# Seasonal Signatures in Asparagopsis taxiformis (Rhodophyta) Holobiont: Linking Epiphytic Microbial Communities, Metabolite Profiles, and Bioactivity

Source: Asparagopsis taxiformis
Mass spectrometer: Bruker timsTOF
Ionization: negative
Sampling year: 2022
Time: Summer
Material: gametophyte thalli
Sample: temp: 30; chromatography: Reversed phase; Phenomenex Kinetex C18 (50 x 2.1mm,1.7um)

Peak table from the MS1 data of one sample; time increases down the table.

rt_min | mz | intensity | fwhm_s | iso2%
10.42 | 628.516 | 2.0e3 | 7 | -
10.45 | 433.369 | 2.7e3 | 11 | -
10.45 | 401.343 | 1.9e3 | 13 | -
10.48 | 136.892 | 2.9e3 | 84 | -
10.48 | 593.442 | 1.4e3 | 7 | -
10.48 | 378.297 | 1.4e3 | 17 | -
10.48 | 536.295 | 1.2e3 | 7 | -
10.51 | 216.833 | 2.7e3 | 102 | -
10.51 | 641.307 | 1.7e3 | 11 | -
10.51 | 696.616 | 1.3e3 | 7 | -
10.54 | 550.386 | 2.0e3 | 75 | -
10.54 | 665.490 | 2.0e3 | 85 | -
10.57 | 574.425 | 2.9e3 | 9 | -
10.57 | 720.320 | 2.6e3 | 15 | -
10.57 | 584.453 | 2.6e3 | 11 | -
10.57 | 905.441 | 2.1e3 | 9 | -
10.57 | 467.411 | 2.0e3 | 7 | -
10.57 | 614.448 | 1.7e3 | 13 | -
10.60 | 745.511 | 2.4e3 | 9 | -
10.60 | 144.965 | 2.2e3 | 165 | -
10.60 | 759.526 | 2.1e3 | 9 | -
10.60 | 461.364 | 1.9e3 | 7 | -
10.60 | 626.500 | 1.6e3 | 22 | -
10.60 | 468.235 | 1.5e3 | 28 | -
10.60 | 135.971 | 1.3e3 | 9 | -
10.63 | 511.261 | 1.5e3 | 24 | -
10.63 | 383.354 | 1.2e3 | 9 | -
10.66 | 118.927 | 2.0e3 | 61 | -
10.66 | 265.148 | 1.2e3 | 18 | -
10.69 | 672.385 | 3.0e3 | 11 | 95
10.69 | 606.484 | 2.4e3 | 33 | -
10.69 | 598.469 | 1.4e3 | 11 | -
10.69 | 556.270 | 1.1e3 | 20 | -
10.72 | 750.305 | 2.7e3 | 13 | -
10.72 | 395.390 | 1.5e3 | 17 | -
10.75 | 595.457 | 2.4e3 | 9 | -
10.75 | 526.448 | 1.9e3 | 20 | -
10.75 | 411.170 | 1.7e3 | 91 | -
10.75 | 609.595 | 1.7e3 | 18 | -
10.75 | 680.479 | 1.1e3 | 8 | -
10.78 | 130.944 | 2.9e3 | 70 | -
10.78 | 172.843 | 2.1e3 | 62 | -
10.78 | 536.383 | 2.0e3 | 44 | -
10.78 | 425.185 | 1.5e3 | 20 | -
10.81 | 363.185 | 2.3e3 | 85 | -
10.81 | 684.292 | 1.4e3 | 8 | -
10.81 | 401.342 | 1.4e3 | 9 | -
10.84 | 593.442 | 2.9e3 | 22 | -
10.84 | 171.139 | 1.9e3 | 47 | -
10.84 | 582.359 | 1.9e3 | 67 | -
10.84 | 671.297 | 1.8e3 | 17 | -
10.84 | 365.219 | 1.8e3 | 43 | -
10.84 | 540.463 | 1.8e3 | 17 | -
10.88 | 650.513 | 2.4e3 | 15 | -
10.88 | 631.497 | 2.4e3 | 11 | -
10.88 | 292.892 | 2.3e3 | 20 | -
10.88 | 236.106 | 1.5e3 | 33 | -
10.88 | 834.678 | 1.4e3 | 15 | -
10.91 | 199.171 | 2.0e3 | 62 | -
10.91 | 237.099 | 1.9e3 | 48 | -
10.91 | 549.421 | 1.5e3 | 35 | -
10.91 | 325.185 | 1.4e3 | 20 | -
10.94 | 443.142 | 2.9e3 | 62 | -
10.94 | 663.519 | 2.9e3 | 30 | -
10.94 | 705.090 | 2.1e3 | 11 | -
10.94 | 675.472 | 2.0e3 | 7 | -
10.94 | 705.207 | 2.0e3 | 13 | -
10.94 | 462.360 | 2.0e3 | 9 | -
10.94 | 103.004 | 1.9e3 | 17 | -
10.94 | 645.513 | 1.8e3 | 72 | -
10.94 | 343.268 | 1.8e3 | 56 | -
10.94 | 719.874 | 1.8e3 | 14 | -
10.94 | 581.435 | 1.6e3 | 13 | -
10.94 | 605.448 | 1.6e3 | 44 | -
10.94 | 759.383 | 1.4e3 | 15 | -
10.94 | 883.456 | 1.3e3 | 7 | -
10.97 | 719.604 | 2.9e3 | 19 | -
10.97 | 121.030 | 2.8e3 | 31 | -
10.97 | 723.499 | 2.7e3 | 33 | -
10.97 | 705.101 | 2.6e3 | 13 | -
10.97 | 719.488 | 2.6e3 | 16 | -
10.97 | 718.909 | 2.6e3 | 14 | -
10.97 | 129.056 | 2.5e3 | 55 | -
10.97 | 718.963 | 2.5e3 | 13 | -
10.97 | 719.071 | 2.4e3 | 13 | -
10.97 | 719.129 | 2.4e3 | 13 | -
10.97 | 979.464 | 2.3e3 | 15 | -
10.97 | 704.967 | 2.2e3 | 13 | -
10.97 | 704.900 | 2.2e3 | 13 | -
10.97 | 719.739 | 2.2e3 | 14 | -
10.97 | 705.508 | 2.2e3 | 15 | -
10.97 | 783.427 | 2.2e3 | 17 | -
10.97 | 718.727 | 2.2e3 | 9 | -
10.97 | 651.519 | 2.1e3 | 13 | -
10.97 | 713.428 | 2.1e3 | 22 | -
10.97 | 719.717 | 2.1e3 | 7 | -
10.97 | 704.738 | 2.1e3 | 11 | -
10.97 | 704.665 | 2.0e3 | 7 | -
10.97 | 704.778 | 2.0e3 | 13 | -
10.97 | 757.526 | 2.0e3 | 26 | -
10.97 | 756.531 | 1.9e3 | 33 | -
10.97 | 718.759 | 1.9e3 | 9 | -
10.97 | 773.634 | 1.9e3 | 41 | -
10.97 | 705.786 | 1.9e3 | 13 | -
10.97 | 705.741 | 1.8e3 | 11 | -
10.97 | 852.516 | 1.8e3 | 90 | -
10.97 | 771.526 | 1.7e3 | 15 | -
10.97 | 719.947 | 1.7e3 | 11 | -
10.97 | 601.355 | 1.7e3 | 29 | -
10.97 | 735.440 | 1.5e3 | 21 | -
10.97 | 569.283 | 1.5e3 | 22 | -
10.97 | 1004.348 | 1.5e3 | 12 | -
10.97 | 719.451 | 1.5e3 | 13 | -
10.97 | 469.287 | 1.4e3 | 36 | -
10.97 | 749.543 | 1.4e3 | 26 | -
10.97 | 115.040 | 1.4e3 | 13 | -
10.97 | 866.533 | 1.3e3 | 11 | -
11.00 | 647.307 | 3.0e3 | 40 | -
11.00 | 845.636 | 2.9e3 | 40 | -
11.00 | 642.495 | 2.9e3 | 12 | -
11.00 | 383.175 | 2.6e3 | 53 | -
11.00 | 717.574 | 2.5e3 | 18 | -
11.00 | 718.859 | 2.4e3 | 13 | -
11.00 | 455.271 | 2.4e3 | 41 | -
11.00 | 718.692 | 2.3e3 | 11 | -
11.00 | 733.435 | 2.3e3 | 23 | -
11.00 | 704.933 | 2.3e3 | 11 | -
11.00 | 722.303 | 2.2e3 | 15 | -
11.00 | 732.439 | 2.2e3 | 22 | -
11.00 | 669.605 | 2.1e3 | 34 | -
11.00 | 536.382 | 2.1e3 | 28 | -
11.00 | 740.218 | 2.1e3 | 7 | -
11.00 | 718.838 | 2.1e3 | 11 | -
11.00 | 718.879 | 2.1e3 | 11 | -
11.00 | 719.913 | 2.1e3 | 13 | -
11.00 | 221.155 | 2.0e3 | 120 | -
11.00 | 797.556 | 2.0e3 | 23 | -
11.00 | 705.035 | 2.0e3 | 13 | -
11.00 | 718.928 | 1.9e3 | 9 | -
11.00 | 555.310 | 1.9e3 | 67 | -
11.00 | 618.281 | 1.9e3 | 11 | -
11.00 | 755.426 | 1.8e3 | 41 | -
11.00 | 705.877 | 1.8e3 | 11 | -
11.00 | 171.103 | 1.8e3 | 67 | -
11.00 | 712.264 | 1.8e3 | 8 | -
11.00 | 514.273 | 1.6e3 | 9 | -
11.00 | 725.500 | 1.6e3 | 13 | -
11.00 | 1002.351 | 1.5e3 | 19 | -
11.00 | 531.373 | 1.5e3 | 50 | -
11.00 | 656.511 | 1.5e3 | 7 | -
11.00 | 753.547 | 1.5e3 | 10 | -
11.00 | 311.170 | 1.4e3 | 13 | -
11.00 | 655.553 | 1.4e3 | 17 | -
11.00 | 294.180 | 1.3e3 | 36 | -
11.03 | 657.335 | 2.9e3 | 42 | -
11.03 | 585.360 | 2.9e3 | 23 | -
11.03 | 174.078 | 2.5e3 | 28 | -
11.03 | 555.267 | 2.3e3 | 116 | -
11.03 | 770.577 | 2.2e3 | 8 | -
11.03 | 747.543 | 2.0e3 | 19 | -
11.03 | 779.572 | 1.6e3 | 26 | -
11.03 | 625.400 | 1.3e3 | 16 | -
11.06 | 731.437 | 2.8e3 | 42 | -
11.06 | 311.118 | 2.0e3 | 66 | -
11.06 | 553.312 | 1.8e3 | 71 | -
11.06 | 502.419 | 1.7e3 | 38 | -
11.06 | 724.501 | 1.5e3 | 17 | -
11.09 | 614.358 | 3.0e3 | 26 | -
11.09 | 738.472 | 2.1e3 | 44 | -
11.09 | 736.528 | 2.0e3 | 45 | -
11.09 | 613.506 | 1.8e3 | 19 | -
11.11 | 421.149 | 2.3e3 | 37 | -
11.11 | 1105.756 | 1.4e3 | 7 | -
11.13 | 451.453 | 2.5e3 | 44 | -
11.13 | 692.264 | 2.3e3 | 5 | -
11.13 | 196.843 | 2.0e3 | 59 | -
11.13 | 680.474 | 1.6e3 | 12 | -
11.15 | 740.640 | 2.6e3 | 32 | -
11.15 | 292.892 | 1.3e3 | 11 | -
11.17 | 218.831 | 1.4e3 | 16 | -
11.17 | 983.415 | 1.3e3 | 5 | -
11.17 | 737.526 | 1.2e3 | 11 | -
11.19 | 609.452 | 1.8e3 | 5 | -
11.21 | 302.988 | 3.0e3 | 11 | -
11.21 | 531.469 | 2.1e3 | 29 | -
11.21 | 675.472 | 1.4e3 | 5 | -
11.23 | 411.385 | 2.3e3 | 5 | -
11.23 | 254.987 | 1.8e3 | 7 | -
11.27 | 130.944 | 2.7e3 | 34 | -
11.33 | 627.521 | 1.7e3 | 31 | -
11.36 | 708.250 | 1.8e3 | 8 | -
11.36 | 456.271 | 1.7e3 | 8 | -
11.38 | 405.037 | 2.3e3 | 11 | -
11.41 | 556.302 | 2.7e3 | 8 | -
11.41 | 703.299 | 2.2e3 | 10 | -
11.41 | 332.296 | 1.6e3 | 6 | -
11.41 | 305.004 | 1.6e3 | 7 | -
11.52 | 720.295 | 2.0e3 | 10 | -
11.60 | 314.894 | 2.3e3 | 14 | -
11.62 | 174.954 | 2.4e3 | 21 | -
